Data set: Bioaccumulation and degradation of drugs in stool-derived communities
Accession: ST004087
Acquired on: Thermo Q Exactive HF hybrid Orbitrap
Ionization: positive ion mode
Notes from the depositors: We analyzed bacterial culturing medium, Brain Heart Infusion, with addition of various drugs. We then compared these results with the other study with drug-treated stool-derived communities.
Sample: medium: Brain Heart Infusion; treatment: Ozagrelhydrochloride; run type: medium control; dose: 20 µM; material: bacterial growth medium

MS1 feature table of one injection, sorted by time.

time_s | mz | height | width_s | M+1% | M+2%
112 | 747.3709 | 3.0e6 | 4 | 47 | -
112 | 180.1018 | 2.1e6 | 2 | - | -
112 | 208.1808 | 1.3e6 | 2 | - | -
112 | 311.1058 | 9.0e5 | 3 | - | -
112 | 390.1756 | 8.8e5 | 3 | - | -
112 | 485.3076 | 7.7e5 | 2 | - | -
112 | 272.1280 | 7.3e5 | 2 | - | -
112 | 212.1029 | 6.0e5 | 7 | - | -
112 | 247.1077 | 5.9e5 | 5 | - | -
112 | 198.1125 | 5.8e5 | 4 | - | -
112 | 487.2762 | 5.3e5 | 5 | - | -
112 | 510.2923 | 4.8e5 | 3 | - | -
112 | 329.0051 | 4.1e5 | 26 | - | -
112 | 247.1441 | 3.8e5 | 1 | - | -
112 | 317.1861 | 3.8e5 | 3 | - | -
112 | 171.1128 | 3.6e5 | 3 | - | -
112 | 254.1863 | 3.4e5 | 3 | - | -
112 | 230.1023 | 4.2e6 | 4 | 13 | -
112 | 158.0924 | 2.0e6 | 2 | - | -
112 | 289.1545 | 5.7e5 | 3 | - | -
112 | 170.0924 | 5.1e5 | 2 | - | -
112 | 313.2120 | 4.6e5 | 4 | - | -
112 | 80.0250 | 4.0e5 | 22 | - | -
112 | 158.1539 | 3.8e5 | 10 | - | -
112 | 231.0798 | 3.8e5 | 5 | - | -
112 | 98.0715 | 3.5e5 | 2 | - | -
112 | 205.0972 | 3.4e5 | 2 | - | -
113 | 168.1018 | 1.9e6 | 3 | - | -
113 | 272.1603 | 5.3e5 | 6 | - | -
113 | 212.0917 | 4.4e5 | 3 | - | -
113 | 244.2020 | 3.8e5 | 2 | - | -
113 | 153.1022 | 4.6e6 | 11 | 12 | -
113 | 197.1284 | 3.7e6 | 3 | 9 | -
113 | 90.0553 | 3.3e6 | 11 | - | -
113 | 151.0753 | 2.3e6 | 3 | - | -
113 | 86.0604 | 9.7e5 | 7 | - | -
113 | 125.0904 | 9.4e5 | 19 | - | -
113 | 469.2658 | 6.0e5 | 3 | - | -
113 | 104.0709 | 5.3e5 | 18 | - | -
113 | 307.1440 | 4.1e5 | 3 | - | -
113 | 224.0117 | 3.9e5 | 5 | - | -
113 | 74.0969 | 2.1e6 | 4 | - | -
113 | 264.1131 | 1.3e6 | 2 | - | -
113 | 182.0812 | 1.2e6 | 5 | - | -
113 | 378.2392 | 8.7e5 | 5 | - | -
113 | 220.1081 | 8.5e5 | 2 | - | -
113 | 181.0971 | 4.3e5 | 4 | - | -
113 | 118.1228 | 4.1e5 | 10 | - | -
113 | 243.1451 | 4.1e5 | 4 | - | -
113 | 126.0915 | 3.8e5 | 2 | - | -
113 | 261.0903 | 3.7e5 | 2 | - | -
114 | 603.2675 | 2.2e6 | 7 | 21 | -
114 | 341.1904 | 1.1e6 | 5 | - | -
114 | 176.0917 | 9.5e5 | 7 | - | -
114 | 416.3230 | 8.2e5 | 3 | 29 | -
114 | 261.1234 | 7.8e5 | 4 | - | -
114 | 310.2127 | 7.6e5 | 3 | - | -
114 | 126.0551 | 7.3e5 | 17 | - | -
114 | 489.3075 | 7.2e5 | 5 | 33 | -
114 | 219.1128 | 5.9e5 | 6 | - | -
114 | 457.3386 | 5.5e5 | 3 | 25 | -
114 | 624.2457 | 4.6e5 | 7 | - | -
114 | 413.2392 | 4.1e5 | 5 | - | -
114 | 354.1660 | 3.6e5 | 5 | - | -
114 | 155.0814 | 9.5e5 | 3 | - | -
114 | 271.1439 | 8.5e5 | 3 | - | -
114 | 293.1132 | 7.5e5 | 3 | - | -
114 | 127.0867 | 5.7e5 | 3 | - | -
114 | 328.1866 | 4.0e5 | 5 | - | -
114 | 129.0659 | 3.8e5 | 8 | - | -
114 | 136.0758 | 3.7e5 | 4 | - | -
114 | 150.0774 | 3.4e5 | 2 | - | -
115 | 275.1026 | 1.2e6 | 3 | 19 | -
115 | 305.1496 | 7.6e5 | 3 | - | -
115 | 347.1965 | 6.3e5 | 3 | - | -
115 | 590.2838 | 5.2e5 | 4 | - | -
115 | 224.1281 | 4.6e5 | 6 | - | -
115 | 331.1974 | 4.3e5 | 5 | - | -
115 | 520.2401 | 4.0e5 | 2 | - | -
115 | 503.2529 | 3.9e5 | 3 | - | -
115 | 180.1131 | 3.7e5 | 4 | - | -
115 | 269.1859 | 4.2e6 | 5 | 16 | -
115 | 232.1543 | 2.6e6 | 3 | 14 | -
115 | 120.0809 | 2.3e6 | 4 | 8 | -
115 | 505.2295 | 1.9e6 | 3 | 25 | -
115 | 324.2029 | 1.8e6 | 3 | 14 | -
115 | 237.1597 | 1.7e6 | 4 | 14 | -
115 | 542.2827 | 8.9e5 | 3 | 23 | -
115 | 455.3228 | 8.6e5 | 5 | - | -
115 | 398.2398 | 8.1e5 | 5 | - | -
115 | 399.2238 | 7.8e5 | 7 | - | -
115 | 68.1299 | 7.8e5 | 3 | - | -
115 | 266.1863 | 7.6e5 | 3 | - | -
115 | 113.0711 | 7.2e5 | 3 | - | -
115 | 140.1070 | 7.2e5 | 3 | - | -
115 | 110.0603 | 6.5e5 | 3 | - | -
115 | 501.2708 | 6.1e5 | 2 | - | -
115 | 196.1445 | 6.1e5 | 3 | - | -
115 | 239.1499 | 5.4e5 | 3 | - | -
115 | 324.1289 | 5.2e5 | 4 | - | -
